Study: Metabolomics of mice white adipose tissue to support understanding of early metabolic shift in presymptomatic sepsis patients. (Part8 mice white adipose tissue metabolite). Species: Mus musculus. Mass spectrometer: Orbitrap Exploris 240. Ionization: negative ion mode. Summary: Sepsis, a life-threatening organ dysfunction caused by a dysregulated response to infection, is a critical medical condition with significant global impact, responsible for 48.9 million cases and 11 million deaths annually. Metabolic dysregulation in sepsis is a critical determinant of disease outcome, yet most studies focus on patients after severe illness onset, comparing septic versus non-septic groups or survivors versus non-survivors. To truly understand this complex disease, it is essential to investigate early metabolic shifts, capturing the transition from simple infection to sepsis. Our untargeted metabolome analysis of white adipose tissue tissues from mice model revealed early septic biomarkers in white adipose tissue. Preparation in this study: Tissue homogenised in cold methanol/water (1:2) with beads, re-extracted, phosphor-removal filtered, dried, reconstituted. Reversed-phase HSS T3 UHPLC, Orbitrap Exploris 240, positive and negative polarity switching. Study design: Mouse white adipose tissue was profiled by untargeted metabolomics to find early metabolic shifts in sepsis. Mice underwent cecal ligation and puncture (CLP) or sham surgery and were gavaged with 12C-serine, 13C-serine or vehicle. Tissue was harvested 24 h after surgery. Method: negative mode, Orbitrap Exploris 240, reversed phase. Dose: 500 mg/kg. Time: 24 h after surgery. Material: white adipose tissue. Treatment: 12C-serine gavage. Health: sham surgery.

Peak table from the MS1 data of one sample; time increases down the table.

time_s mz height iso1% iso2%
378 302.913 3.1e4 - -
379 311.943 1.1e5 - -
379 282.989 3.9e4 - -
379 273.881 2.7e4 - -
380 299.825 2.9e4 - -
381 164.895 2.8e4 - -
381 133.907 9.4e4 - -
381 165.019 8.6e4 - -
381 121.029 4.4e4 - -
383 141.868 6.5e4 - -
383 265.877 4.4e4 - -
383 158.847 3.8e4 - -
384 295.881 4.0e4 - -
384 211.831 2.8e4 - -
385 220.845 3.1e4 - -
385 121.905 3.0e4 - -
386 522.776 2.6e4 - -
386 134.875 4.8e4 - -
386 176.906 2.8e4 - -
386 365.884 2.6e4 - -
387 279.906 1.1e5 - -
387 123.878 1.1e5 - -
387 91.912 9.3e4 - -
387 283.856 9.2e4 - -
387 163.897 6.3e4 - -
387 285.853 6.2e4 - -
387 142.914 5.3e4 - -
387 134.895 4.9e4 - -
387 184.856 4.4e4 - -
387 281.902 3.7e4 - -
387 218.817 3.5e4 - -
387 157.863 3.4e4 - -
387 271.835 3.0e4 - -
387 146.935 2.9e4 - -
387 271.874 2.7e4 - -
387 99.926 2.7e4 - -
388 150.876 6.8e4 - -
388 269.877 4.4e4 - -
388 223.840 4.2e4 - -
388 278.828 3.0e4 - -
388 213.964 1.0e5 - -
390 269.975 6.0e4 - -
390 242.852 5.6e4 - -
390 191.855 2.9e4 - -
390 316.801 1.1e5 17 -
391 271.166 5.4e4 - -
391 124.886 3.0e4 - -
391 269.838 2.7e4 - -
392 257.049 8.2e4 - -
392 327.952 9.9e4 - -
392 307.895 9.0e4 - -
393 137.024 1.0e5 - -
393 297.827 8.3e4 - -
393 128.871 3.0e4 - -
393 178.865 3.0e4 - -
394 136.872 4.5e4 - -
394 679.705 2.9e4 - -
395 146.961 8.8e4 - -
396 303.926 3.6e4 - -
396 556.720 4.8e4 - -
396 176.979 3.2e4 - -
396 228.908 2.8e4 - -
397 289.934 7.0e4 - -
397 394.817 3.7e4 - -
397 724.703 3.0e4 - -
398 302.874 3.0e4 - -
398 218.868 3.0e4 - -
398 222.950 2.9e4 - -
399 519.779 3.3e4 - -
400 159.066 4.0e4 - -
401 159.869 7.4e4 - -
401 180.879 6.6e4 - -
401 220.814 3.6e4 - -
401 186.853 2.7e4 - -
402 218.817 3.4e4 - -
404 210.867 7.6e4 - -
404 187.842 5.3e4 - -
404 261.864 4.3e4 - -
406 235.858 9.4e4 - -
406 165.844 8.2e4 - -
406 240.872 8.1e4 - -
406 207.012 6.2e4 - -
406 216.863 4.9e4 - -
407 230.843 1.2e5 - -
407 214.867 8.3e4 - -
407 185.875 7.4e4 - -
407 191.860 5.7e4 - -
407 195.837 3.0e4 - -
407 281.863 2.9e4 - -
407 168.989 5.2e4 - -
408 237.855 2.9e4 - -
409 155.897 4.7e4 - -
409 191.843 4.0e4 - -
409 159.878 2.9e4 - -
410 134.914 3.4e4 - -
411 367.013 6.4e4 - -
411 271.065 5.7e4 - -
411 377.042 4.8e4 - -
411 102.957 4.2e4 - -
411 236.979 1.1e5 - -
411 270.971 5.7e4 - -
411 193.839 5.0e4 - -
411 341.804 2.9e4 - -
411 246.965 2.8e4 - -
412 301.914 1.1e5 - -
412 206.855 5.7e4 - -
412 279.866 3.8e4 - -
413 195.874 9.1e4 - -
413 347.919 8.1e4 - -
413 293.885 7.2e4 - -
413 291.884 5.3e4 - -
413 151.884 7.8e4 - -
413 195.904 3.6e4 - -
413 261.900 2.9e4 - -
414 112.988 4.1e4 - -
415 289.141 1.1e5 - -
415 243.135 6.0e4 - -
415 357.127 5.5e4 - -
415 310.857 5.5e4 - -
415 212.864 3.1e4 - -
417 279.906 1.1e5 - -
417 226.892 8.8e4 - -
417 159.897 8.6e4 - -
417 256.867 4.3e4 - -
417 131.071 3.4e4 - -
417 98.939 3.2e4 - -
417 222.902 2.9e4 - -
417 133.907 1.0e5 - -
417 224.909 3.4e4 - -
418 250.884 5.3e4 - -
418 384.175 4.3e4 - -
418 606.734 3.5e4 - -
418 299.825 3.5e4 - -
419 204.897 4.8e4 - -
420 280.952 1.0e5 - -
420 171.066 7.9e4 - -
421 175.961 2.9e4 - -
421 199.043 6.6e4 - -
421 257.905 3.5e4 - -
421 181.853 2.9e4 - -
422 180.989 1.2e5 - -
422 137.024 4.9e4 - -
422 222.985 4.1e4 - -
422 168.875 3.0e4 - -
422 472.761 2.8e4 - -
423 243.124 4.2e4 - -
423 209.923 3.4e4 - -
423 247.902 2.9e4 - -
423 274.112 8.4e4 - -
423 324.007 6.0e4 - -
424 182.989 8.0e4 - -
424 334.036 6.0e4 - -
424 176.906 3.5e4 - -
424 170.910 2.8e4 - -
425 324.835 5.1e4 - -
425 154.974 4.3e4 - -
425 285.080 7.7e4 - -
425 289.895 4.4e4 - -
426 230.986 7.2e4 - -
426 172.894 4.1e4 - -
427 261.134 9.2e4 - -
427 193.857 5.8e4 - -
427 146.935 3.6e4 - -
427 257.819 2.8e4 - -
427 289.934 7.7e4 - -
427 191.932 4.2e4 - -
427 184.890 3.0e4 - -
427 212.921 3.0e4 - -
427 252.830 2.9e4 - -
427 212.911 2.8e4 - -
427 103.977 2.7e4 - -
428 174.865 4.9e4 - -
428 330.827 3.2e4 - -
428 128.035 3.0e4 - -
428 606.735 2.7e4 - -
429 199.887 6.5e4 - -
429 212.882 4.3e4 - -
429 214.926 3.7e4 - -
429 339.807 5.7e4 - -
429 190.888 3.0e4 - -
430 205.014 4.5e4 - -
430 617.768 2.8e4 - -
431 145.923 3.5e4 - -
431 165.933 3.0e4 - -
431 667.704 3.0e4 - -
431 176.909 2.9e4 - -
431 260.917 2.7e4 - -
431 121.904 4.9e4 - -
431 419.992 4.8e4 - -
431 430.021 4.2e4 - -
431 171.947 2.9e4 - -
431 88.933 2.7e4 - -
432 219.951 4.3e4 - -
432 136.984 4.0e4 - -
432 611.717 3.2e4 - -
432 93.909 2.9e4 - -
433 483.792 3.1e4 - -
433 262.858 2.8e4 - -
433 532.790 2.7e4 - -
434 238.937 3.7e4 - -
